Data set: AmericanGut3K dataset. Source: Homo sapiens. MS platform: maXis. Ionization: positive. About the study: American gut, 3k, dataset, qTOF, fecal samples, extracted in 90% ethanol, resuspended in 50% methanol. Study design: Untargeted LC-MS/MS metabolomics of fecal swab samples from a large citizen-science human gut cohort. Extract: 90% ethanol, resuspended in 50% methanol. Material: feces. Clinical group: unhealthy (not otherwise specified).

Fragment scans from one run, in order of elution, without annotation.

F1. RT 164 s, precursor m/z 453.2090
451.2165 999 / 393.2062 115 / 376.1677 99 / 167.0619 79 / 330.1004 77 / 148.1186 72 / 416.8453 70 / 437.0745 67 / 152.0676 65 / 280.9810 65 / 413.9715 63 / 449.2332 63 / 236.0063 59 / 181.0960 54 / 257.9969 54 / 224.0243 52 / 217.0740 50 / 343.0770 50

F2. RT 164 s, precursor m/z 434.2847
415.2537 999 / 133.0850 504 / 89.0589 412 / 432.2786 334 / 177.1106 246 / 416.2564 233 / 221.1382 89 / 417.2523 63 / 371.2288 46 / 87.0458 40 / 135.1049 31 / 327.1985 27 / 418.2646 24 / 134.0838 23 / 265.1594 23 / 397.2515 22 / 90.0653 21

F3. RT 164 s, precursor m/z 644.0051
644.0138 999 / 641.0195 215 / 641.2337 151 / 602.0109 142 / 125.0073 139 / 207.0237 122 / 233.0522 107 / 613.1908 107 / 642.0123 99 / 200.1078 90 / 283.0557 90 / 597.7250 87 / 602.1614 87 / 501.2354 84 / 344.9892 81 / 459.9206 81 / 462.5580 81 / 603.0135 75

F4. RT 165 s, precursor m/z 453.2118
451.2137 999 / 453.2126 149 / 393.2116 73 / 394.2128 24 / 451.1150 21

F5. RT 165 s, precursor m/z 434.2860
415.2545 999 / 416.2542 300 / 133.0847 275 / 432.2816 260 / 89.0589 246 / 177.1102 173 / 221.1388 87 / 265.1617 73 / 309.1895 61 / 131.0671 56 / 134.0893 49 / 417.2574 39 / 371.2258 37 / 434.2847 34 / 190.8653 29 / 431.2115 25 / 241.1084 24 / 415.1612 22

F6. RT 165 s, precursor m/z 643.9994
641.0060 999 / 641.0500 463 / 577.9832 335 / 621.9368 288 / 373.9622 261 / 553.7573 261 / 602.0346 241 / 377.1378 235 / 168.0714 221 / 228.9745 215 / 623.9976 215 / 160.1829 208 / 437.9928 201 / 581.9896 201 / 387.1252 194 / 448.1082 194 / 478.6890 194 / 567.0880 194

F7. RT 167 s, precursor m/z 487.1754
487.1734 999 / 429.1664 275 / 430.1740 179 / 438.2681 76 / 260.0472 69 / 281.0985 69 / 363.2027 69 / 178.0459 60 / 119.0295 56 / 458.3809 54 / 301.0461 52 / 423.2238 52 / 149.1036 51 / 484.7198 51 / 227.0037 49 / 360.9709 49 / 421.2077 49 / 221.1265 47

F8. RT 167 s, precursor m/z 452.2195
452.2195 999 / 393.2105 428 / 394.2125 182 / 410.8409 127 / 308.3203 71 / 341.0283 71 / 220.0302 69 / 115.0719 62 / 249.0866 60 / 203.0138 58 / 229.0922 55 / 449.0079 55 / 227.1071 51 / 414.1443 51 / 394.1763 49 / 409.1982 49 / 253.0386 47 / 450.1895 47

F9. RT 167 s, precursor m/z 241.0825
241.0821 999 / 195.1069 158 / 168.0543 149 / 145.0815 141 / 196.0544 114 / 163.0289 108 / 148.0536 105 / 155.0439 105 / 161.0651 100 / 183.0751 100 / 137.0321 97 / 139.0521 91 / 147.0459 91 / 190.0695 85 / 151.0286 79 / 179.9714 76 / 212.0811 76 / 108.8431 59

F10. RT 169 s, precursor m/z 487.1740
487.1730 999 / 429.1726 390 / 313.1648 111 / 180.1031 105 / 233.0147 97 / 430.1686 97 / 423.2243 92 / 440.2495 80 / 236.1140 78 / 443.0944 73 / 485.3439 73 / 144.9567 65 / 485.1667 65 / 349.0891 63 / 424.1768 63 / 127.0342 61 / 135.0839 61 / 297.1587 59

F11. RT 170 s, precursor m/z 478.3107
459.2793 999 / 476.3083 658 / 133.0845 518 / 89.0589 412 / 460.2819 262 / 177.1127 168 / 221.1376 88 / 461.2822 83 / 371.2269 80 / 87.0439 35 / 415.2525 34 / 131.0710 30 / 478.3129 29 / 222.1402 26 / 327.2073 26 / 265.1656 25 / 179.1335 24 / 134.0911 23

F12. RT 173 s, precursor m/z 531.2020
531.2051 999 / 473.1896 361 / 346.1263 115 / 95.0823 89 / 265.0502 82 / 267.1176 82 / 511.1961 80 / 229.0829 77 / 305.0774 77 / 349.1303 77 / 165.1565 75 / 319.0546 70 / 235.0561 68 / 284.1229 68 / 358.1460 68 / 387.1382 68 / 528.2994 66 / 287.0826 63

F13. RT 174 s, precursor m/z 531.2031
531.2042 999 / 473.1967 374 / 474.2002 130 / 103.0377 126 / 441.2287 85 / 129.0547 75 / 161.1098 72 / 261.1305 67 / 395.1905 60 / 405.2131 60 / 433.2027 55 / 87.0420 53 / 91.0530 53 / 255.0590 51 / 480.2913 51 / 296.1647 50 / 209.0960 48 / 311.9561 48

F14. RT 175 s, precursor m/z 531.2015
531.2042 999 / 473.1972 285 / 528.3024 111 / 528.2480 87 / 473.1029 81 / 179.0041 78 / 400.3197 76 / 487.0131 76 / 353.1033 74 / 267.1148 70 / 290.1139 70 / 384.1486 70 / 529.2242 70 / 529.1966 67 / 269.1174 65 / 475.2204 63 / 89.0582 61 / 468.2427 61

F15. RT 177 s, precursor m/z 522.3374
503.3064 999 / 520.3323 772 / 133.0852 404 / 89.0586 310 / 504.3132 163 / 177.1096 153 / 265.1616 71 / 131.0692 60 / 134.0881 60 / 505.3097 58 / 522.3384 56 / 178.1109 43 / 221.1368 42 / 459.2840 40 / 353.2254 34 / 415.2434 30 / 371.2244 26 / 239.1453 22

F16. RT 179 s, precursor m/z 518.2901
89.0589 999 / 503.3086 677 / 133.0851 609 / 177.1110 348 / 103.0367 306 / 147.0650 247 / 221.1408 174 / 87.0466 126 / 518.2827 126 / 504.3125 92 / 235.1073 82 / 219.1224 80 / 484.1071 75 / 107.0711 73 / 415.0942 73 / 353.1132 71 / 416.2740 69 / 438.2614 69

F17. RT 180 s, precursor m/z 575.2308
575.2316 999 / 517.2338 168 / 518.2286 115 / 412.0974 73 / 467.0261 63 / 512.9689 63 / 573.0416 63 / 573.1857 59 / 185.1304 57 / 302.1979 57 / 572.2644 54 / 265.0956 52 / 272.0148 50 / 440.9044 50 / 427.1554 48 / 521.1514 48 / 238.0128 46 / 455.1887 46

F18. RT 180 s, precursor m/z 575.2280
575.2247 999 / 517.2269 254 / 572.3292 188 / 103.0358 162 / 542.1137 136 / 313.9731 133 / 465.7762 118 / 247.9342 104 / 573.1890 104 / 518.2308 101 / 555.2230 101 / 340.2303 98 / 439.5222 95 / 455.2464 92 / 303.9304 87 / 435.0459 87 / 573.1602 87 / 418.1192 84

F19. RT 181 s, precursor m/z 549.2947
89.0578 999 / 133.0847 992 / 547.3335 893 / 177.1124 653 / 103.0377 576 / 495.2430 539 / 531.2671 255 / 221.1363 194 / 549.2917 131 / 503.3102 118 / 178.1157 117 / 265.1643 112 / 131.0671 96 / 397.2450 89 / 147.0648 88 / 103.0724 83 / 309.1938 82 / 353.2168 78

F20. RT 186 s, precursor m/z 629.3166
627.3171 999 / 629.3106 489 / 569.3129 250 / 378.1643 90 / 332.1093 79 / 566.5198 70 / 620.1838 65 / 407.6513 63 / 627.1870 63 / 570.3224 61 / 311.1187 59 / 580.7497 56 / 583.8225 56 / 345.0741 54 / 373.0832 54 / 575.3215 52 / 577.6365 52 / 407.0722 50

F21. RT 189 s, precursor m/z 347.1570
347.1619 999 / 204.0576 131 / 161.0480 113 / 262.9341 113 / 265.1583 107 / 314.1241 104 / 247.0899 101 / 125.0974 95 / 120.0730 92 / 126.0898 83 / 182.0731 83 / 196.1201 83 / 236.0883 83 / 89.0605 80 / 295.0964 80 / 160.9863 77 / 226.0773 77 / 327.1373 77

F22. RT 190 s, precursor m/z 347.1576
347.1604 999 / 295.0928 158 / 80.9493 86 / 131.1228 80 / 247.9796 78 / 111.0455 63 / 341.0818 59 / 136.0733 57 / 313.1084 51 / 203.0356 47 / 253.0969 47 / 277.0849 45 / 345.1472 45 / 252.1099 43 / 202.1093 41 / 133.9700 39 / 339.9719 39 / 203.0725 37

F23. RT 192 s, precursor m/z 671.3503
671.3463 999 / 613.3577 114 / 614.3419 106 / 353.0982 90 / 159.0836 69 / 476.4281 69 / 308.0167 67 / 502.7821 67 / 646.2982 65 / 452.2120 62 / 582.0121 62 / 260.8992 56 / 237.0005 54 / 273.1457 54 / 668.4489 54 / 383.1320 52 / 460.1169 52 / 525.7166 52

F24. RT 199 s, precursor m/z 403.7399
133.0869 999 / 89.0589 887 / 166.0892 715 / 188.1040 705 / 144.0747 437 / 232.1300 433 / 177.1116 393 / 395.7237 329 / 210.1166 247 / 395.2222 213 / 384.2354 210 / 254.1442 186 / 384.7398 179 / 199.1355 176 / 395.3984 176 / 207.0509 166 / 367.9853 142 / 396.2331 139

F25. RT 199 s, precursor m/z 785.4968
785.4935 999 / 133.0839 575 / 767.4730 354 / 177.1142 255 / 411.6724 177 / 175.1000 151 / 145.1001 125 / 341.0912 125 / 378.1904 125 / 407.0480 125 / 491.9321 121 / 697.5953 121 / 203.1252 117 / 212.1353 117 / 348.2435 112 / 202.0810 108 / 304.1110 108 / 327.2045 108

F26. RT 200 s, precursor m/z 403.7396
188.1001 999 / 395.2232 720 / 166.0907 617 / 144.0734 585 / 133.0858 557 / 89.0581 549 / 177.1131 446 / 179.1281 362 / 232.1265 358 / 384.7378 306 / 251.0726 295 / 210.1204 287 / 87.0430 255 / 396.2282 243 / 221.1376 219 / 395.7301 219 / 254.1364 211 / 331.1708 187

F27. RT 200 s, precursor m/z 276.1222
276.1230 999 / 159.0672 347 / 198.0939 148 / 186.0923 123 / 156.1089 104 / 253.0853 98 / 156.9671 95 / 160.0724 90 / 192.0154 87 / 178.0768 84 / 270.9734 81 / 228.1371 78 / 187.1106 76 / 173.0853 73 / 203.1091 70 / 116.0131 67 / 133.0858 62 / 176.0654 53

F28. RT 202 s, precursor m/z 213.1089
213.1078 999 / 95.0829 44 / 171.0582 42 / 135.1155 41 / 160.0607 41 / 202.0979 41 / 149.1312 32 / 176.0194 32 / 183.0720 31 / 143.9949 29 / 107.0704 28 / 195.1327 28

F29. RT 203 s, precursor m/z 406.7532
89.0580 999 / 133.0854 519 / 177.1115 450 / 102.0670 359 / 155.1006 318 / 146.0919 281 / 124.0807 146 / 221.1338 117 / 80.0516 103 / 193.0480 98 / 235.1141 96 / 404.2237 92 / 103.0418 87 / 199.1245 66 / 83.0517 64 / 231.0817 62 / 93.0519 59 / 164.9848 53

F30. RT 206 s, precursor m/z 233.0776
233.0784 999 / 193.9309 72 / 123.0883 67 / 157.9776 54 / 165.9670 54 / 186.0927 54
